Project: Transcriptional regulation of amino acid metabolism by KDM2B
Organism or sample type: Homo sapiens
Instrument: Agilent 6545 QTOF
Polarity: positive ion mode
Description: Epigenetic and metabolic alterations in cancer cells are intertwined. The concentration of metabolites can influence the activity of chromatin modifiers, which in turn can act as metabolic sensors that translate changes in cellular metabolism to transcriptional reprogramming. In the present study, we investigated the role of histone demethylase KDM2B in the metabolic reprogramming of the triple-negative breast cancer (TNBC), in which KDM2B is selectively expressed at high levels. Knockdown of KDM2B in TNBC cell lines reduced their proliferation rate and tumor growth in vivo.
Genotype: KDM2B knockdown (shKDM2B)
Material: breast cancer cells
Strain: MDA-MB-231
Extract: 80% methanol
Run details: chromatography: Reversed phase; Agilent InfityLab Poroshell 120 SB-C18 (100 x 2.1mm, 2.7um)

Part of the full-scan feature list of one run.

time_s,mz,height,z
105,225.6218,7.2e5,-
105,450.2378,6.3e5,1
105,444.0306,4.6e5,-
105,131.0337,2.2e5,-
105,500.1530,2.1e5,-
105,375.1980,1.5e5,-
105,526.9529,1.5e5,-
105,203.0521,1.3e5,-
105,188.0349,8.9e5,-
105,167.0562,6.5e5,-
105,169.0352,6.0e5,-
105,529.9835,4.6e5,1
105,199.1801,2.7e5,-
105,422.0354,1.9e5,-
105,278.1160,1.5e5,-
106,247.1279,9.2e5,1
106,180.0685,8.1e5,-
106,87.0809,2.5e5,-
106,206.1019,1.4e5,-
106,544.0810,1.3e5,-
107,322.1063,9.5e5,1
107,189.1230,8.2e5,1
107,250.0375,7.7e5,-
107,160.1441,6.2e5,-
107,264.1549,5.6e5,-
107,174.1273,2.7e5,-
107,89.0794,2.4e5,-
107,382.1268,1.5e5,-
107,224.6141,1.4e5,-
107,139.0023,1.3e6,-
107,236.9978,1.2e6,-
107,405.2087,7.0e5,1
107,157.0130,6.1e5,-
107,201.0865,5.4e5,-
107,233.1126,5.3e5,-
107,429.0248,3.4e5,1
107,258.9796,1.8e5,-
107,615.9714,1.3e5,-
108,147.0286,1.4e6,-
108,407.0432,8.9e5,1
108,366.0959,6.3e5,1
108,344.0902,5.2e5,1
108,230.9895,5.0e5,1
108,111.0078,4.7e5,-
108,292.9586,2.3e5,-
108,276.9862,1.9e5,-
108,158.0962,1.8e5,-
108,592.9404,1.5e5,-
109,267.1002,1.1e6,-
109,133.0792,1.0e6,-
109,291.9501,5.5e5,-
109,255.0802,3.2e5,2
109,238.0916,3.0e5,-
109,509.1547,2.5e5,1
109,483.9916,1.8e5,-
109,437.9717,1.8e5,-
109,302.1341,1.4e5,-
109,291.0816,3.6e5,-
109,304.1134,3.6e5,1
109,245.0764,2.5e5,-
110,248.1489,6.0e5,-
110,208.0636,2.5e5,-
112,436.1489,5.1e5,1
112,303.1842,3.2e5,-
112,134.0599,5.7e5,-
112,154.0857,4.3e5,-
112,209.0964,2.5e5,-
112,514.1079,1.8e5,1
112,195.0807,1.8e5,-
113,164.9841,8.3e5,-
113,167.9714,3.7e5,-
113,278.5716,3.5e5,2
114,181.9867,8.5e5,-
114,310.0946,8.2e5,1
114,202.1796,3.1e5,-
114,158.1538,2.5e5,-
114,205.9871,1.5e5,-
114,328.1052,1.3e6,1
114,186.0579,4.4e5,-
114,129.1023,3.9e5,-
114,166.9845,1.3e5,-
116,155.0811,4.5e5,-
116,107.0705,3.1e5,-
116,423.1173,2.1e5,-
116,380.1122,1.5e5,-
116,188.1281,1.4e5,-
116,314.0838,1.2e6,1
116,96.0423,8.3e5,-
116,440.0967,2.3e5,-
116,426.0965,2.2e5,-
116,125.0710,2.1e5,-
116,205.0027,2.1e5,-
116,190.1068,1.9e5,-
116,360.1391,1.7e5,-
116,215.1384,1.5e5,-
117,209.1385,5.2e5,2
117,174.0135,5.2e5,-
117,404.0137,2.6e5,-
117,390.0344,2.1e5,-
117,417.2703,2.0e5,-
117,141.0908,1.8e5,-
117,246.9772,1.7e5,-
117,539.1595,1.6e5,-
118,260.9927,9.7e5,-
118,229.9742,7.6e5,1
118,198.2085,5.5e5,-
118,303.0556,5.0e5,-
118,797.2453,4.7e5,1
118,410.1161,3.8e5,1
118,274.9714,3.7e5,-
118,358.0082,2.4e5,-
118,191.1458,2.3e5,-
118,689.9565,1.9e5,-
118,348.0697,1.7e5,-
118,197.0056,1.6e5,-
119,359.0165,3.6e5,-
119,139.0498,3.3e5,-
119,232.0121,2.9e5,-
119,265.0846,2.4e5,-
119,343.0441,2.3e5,-
119,246.0281,2.0e5,-
119,262.0011,1.8e5,-
119,206.0476,1.7e5,-
119,420.1970,1.4e5,-
119,361.1707,1.4e5,-
119,204.1338,3.8e5,-
119,334.0501,2.5e5,-
120,102.0552,1.2e6,-
120,184.0577,8.7e5,-
120,250.0376,6.6e5,1
120,446.0833,5.1e5,1
120,144.0653,4.8e5,-
120,437.1326,1.4e5,-
121,208.0635,4.5e5,-
121,207.1336,1.8e5,-
121,178.0857,2.3e5,-
122,118.9790,2.7e5,-
122,181.0525,1.7e5,-
123,323.0905,2.7e5,-
123,602.1850,1.3e5,-
123,380.1112,5.8e5,1
123,104.0708,2.7e5,-
123,297.1079,1.8e5,-
123,265.1109,1.6e5,-
124,334.0422,6.5e5,2
124,248.1486,3.1e5,-
124,335.0424,3.0e5,2
124,322.1054,2.9e5,-
124,306.1299,2.1e5,-
124,339.0560,1.5e5,-
125,148.0602,1.3e6,-
125,228.0261,1.0e6,1
125,338.1007,7.6e5,-
125,326.0559,5.6e5,2
125,184.0728,5.4e5,-
125,666.0690,5.0e5,-
125,919.2333,4.6e5,2
125,340.0804,4.3e5,-
125,667.0770,4.1e5,1
125,333.5372,3.8e5,-
125,639.6151,3.7e5,2
125,379.1339,3.5e5,-
125,276.1183,3.1e5,-
125,324.0858,2.6e5,-
125,484.1158,2.6e5,1
125,651.1087,2.5e5,1
125,310.0858,2.3e5,-
125,288.9877,1.9e5,-
125,632.1324,1.5e5,2
125,139.0863,1.5e5,-
125,275.5664,1.4e5,-
126,309.0938,5.3e5,-
126,132.1016,3.8e5,-
126,587.0358,3.2e5,2
126,251.1231,2.1e5,-
126,198.7104,1.7e5,-
126,153.0403,7.6e5,-
126,429.1179,7.3e5,2
126,364.1162,3.1e5,1
128,303.1843,1.1e6,1
128,232.0245,3.0e5,1
128,237.0897,1.6e5,-
128,120.9809,4.0e5,-
128,348.1393,3.5e5,1
129,267.1448,1.1e6,-
129,248.0312,5.1e5,-
129,301.0513,3.6e5,1
129,295.0949,2.9e5,-
129,266.0415,2.6e5,-
129,241.1541,2.2e5,-
129,269.1602,2.2e5,-
129,205.1178,1.7e5,-
130,344.0585,1.3e6,1
130,194.1170,3.7e5,-
130,277.0848,2.6e5,-
130,304.0657,2.4e5,-
130,280.0570,1.8e5,-
130,249.0533,1.7e5,-
131,437.1323,6.4e5,1
131,371.1438,3.9e5,-
131,85.0288,2.9e5,-
131,172.9768,2.7e5,-
131,279.1005,1.8e5,-
131,160.1158,1.4e5,-
132,288.1950,3.4e5,-
132,89.0713,2.7e5,-
133,102.1279,1.0e6,-
133,185.1642,8.5e5,-
133,342.0724,5.1e5,-
133,313.0234,4.3e5,1
133,266.0328,3.9e5,-
133,107.0492,2.6e5,-
133,109.0649,2.3e5,-
133,689.0743,2.2e5,1
133,741.9859,1.5e5,-
133,121.0648,6.9e5,-
133,385.1363,6.6e5,1
133,282.0054,4.8e5,1
133,220.0364,4.5e5,-
133,226.0444,4.2e5,-
133,104.1071,4.1e5,-
133,227.1386,3.2e5,-
133,462.0712,2.9e5,1
133,235.1685,1.6e5,-
134,290.1339,2.3e5,-
134,157.1220,1.5e5,-
135,208.0631,4.1e5,-
135,477.1460,3.6e5,1
135,221.0916,3.2e5,-
135,486.1711,2.2e5,-
135,318.0544,4.0e5,1
135,189.1230,2.1e5,-
135,375.2228,1.4e5,-
136,305.0972,6.9e5,1
136,262.0376,3.8e5,1
136,136.9528,2.9e5,-
137,247.1279,4.3e5,1
137,175.9850,2.2e5,-
137,158.0962,1.6e5,-
137,124.0391,1.5e5,-
137,260.1597,2.4e5,-
138,246.1443,1.6e5,-
139,405.1438,1.6e5,1
140,401.1230,1.3e6,1
140,201.0650,1.0e6,2
140,407.1096,4.2e5,1
140,383.1124,2.7e5,1
140,352.1159,2.0e5,1
140,775.2100,4.4e5,1
140,523.9969,2.7e5,-
140,147.0762,2.4e5,-
140,360.0826,2.4e5,1
140,143.0336,1.6e5,-
141,90.0554,1.3e6,-
141,154.0471,8.2e5,-
141,177.1231,7.1e5,-
141,159.9689,2.1e5,-
141,233.1489,1.7e5,-
141,148.0425,1.6e5,-
142,162.9685,2.3e5,-
142,259.0921,2.3e5,-
143,120.9809,4.4e5,-
143,260.1965,2.5e5,-
143,158.0810,1.7e5,-
144,515.1099,2.6e5,1
144,238.0926,1.6e5,-
145,233.1127,3.8e5,-
145,190.9999,1.4e5,-
145,219.1333,1.8e5,-
147,413.4167,1.1e6,-
147,247.1282,7.2e5,-
147,260.1600,4.6e5,-
147,436.4329,1.4e5,-
147,237.0863,4.5e5,-
147,177.1597,2.4e5,-
147,129.0910,1.8e5,-
148,322.1058,1.3e6,-
148,323.0907,4.6e5,-
148,232.0264,4.2e5,-
148,176.0655,3.7e5,-
148,216.0536,3.0e5,-
148,277.0240,2.5e5,-
148,432.2378,1.8e5,-
148,447.2023,1.7e5,-
148,258.1080,1.5e5,-
148,113.0346,1.5e5,-
148,95.0858,1.5e5,-
149,115.0755,5.3e5,-
149,285.1776,4.5e5,-
149,362.1132,3.2e5,1
149,184.0727,2.2e5,-
149,639.0964,1.7e5,-
149,347.1484,1.4e5,-
149,311.1230,4.8e5,-
149,163.1326,1.4e5,-
149,234.0265,1.4e5,-
152,180.1014,5.0e5,1
152,90.0917,3.5e5,-
152,143.0811,2.1e5,-
153,220.0809,4.8e5,-
153,176.0371,4.7e5,-
154,278.1243,2.9e5,-
154,90.9481,2.5e5,-
154,294.0571,1.5e5,-
154,149.9608,8.6e5,-
154,102.9705,5.7e5,-
154,167.9713,4.6e5,-
155,102.1279,7.8e5,-
155,136.9527,2.5e5,-
156,192.0861,5.1e5,-
156,233.1491,1.1e6,1
156,177.9555,4.9e5,-
156,281.0795,1.3e5,-
157,157.1221,1.5e5,-
158,232.0262,4.4e5,-
158,277.0239,2.5e5,-
158,347.1486,2.3e5,-
158,177.1594,2.3e5,-
158,455.0887,2.2e5,-
158,216.0536,2.0e5,-
158,435.2082,1.8e5,-
158,210.1958,1.5e5,-
158,96.0447,1.5e5,-
158,371.6039,1.4e5,-
158,263.0444,7.6e5,-
158,362.1131,4.4e5,1
158,285.1778,4.3e5,-
158,414.4194,3.2e5,-
158,447.2018,3.1e5,1
158,432.2377,2.1e5,-
158,639.0972,2.1e5,-
158,578.2971,2.0e5,-
158,234.0266,1.8e5,-
159,176.0654,2.8e5,-
159,113.0597,2.4e5,-
159,191.1458,2.1e5,-
161,113.0346,1.9e5,-
161,334.1601,1.3e5,-
162,364.1162,2.2e5,-
163,254.1018,1.6e5,-
163,314.0910,3.8e5,-
164,209.9817,1.8e5,-
165,402.0939,3.4e5,1
166,312.1098,1.6e5,-
167,295.0957,4.9e5,-
168,288.0646,6.2e5,1
168,481.1044,2.2e5,1
168,304.6295,1.3e5,2
169,223.9794,9.6e5,-
169,237.9950,2.4e5,-
170,107.0525,9.4e5,-
172,261.1435,5.6e5,-
173,322.1065,1.1e6,1
173,150.9687,9.7e5,-
173,237.0861,3.2e5,-
173,90.0554,3.1e5,-
174,191.1388,3.9e5,-
174,362.0849,3.1e5,1
175,122.0963,3.0e5,-
175,324.0674,2.1e5,-
176,160.0755,5.7e5,-
176,177.1019,3.9e5,-
177,537.1696,1.4e6,1
177,152.0566,8.5e5,-
177,559.1505,3.8e5,1
177,552.1784,2.1e5,1
178,221.0915,5.9e5,1
178,203.1388,5.3e5,-
178,209.1259,3.6e5,2
178,313.0942,2.5e5,-
178,400.0302,2.2e5,1
178,307.0436,1.5e5,-
178,369.0118,1.5e5,1
178,358.1522,1.4e5,1
178,340.1413,2.1e5,1
178,666.1325,1.8e5,1
178,131.0701,1.4e5,-
178,417.2446,1.4e5,1
179,276.1435,4.0e5,-
179,161.9810,2.5e5,-
179,249.0534,2.2e5,-
181,84.9602,3.1e5,-
181,194.1170,4.3e5,-
181,193.9869,3.0e5,-
182,337.0807,2.5e5,1
182,307.0829,1.6e5,-
186,162.0583,7.6e5,-
186,104.9635,6.8e5,-
186,261.1441,1.4e6,-
186,330.0592,2.9e5,-
187,362.1012,5.7e5,1
187,239.1054,2.2e5,1
187,216.0299,1.7e5,-
188,262.1642,2.9e5,1
188,189.1231,2.5e5,-
189,247.1279,1.9e5,-
189,191.9716,3.3e5,-
190,188.1286,1.4e5,-
192,152.0703,2.7e5,-
192,164.0916,1.9e5,-
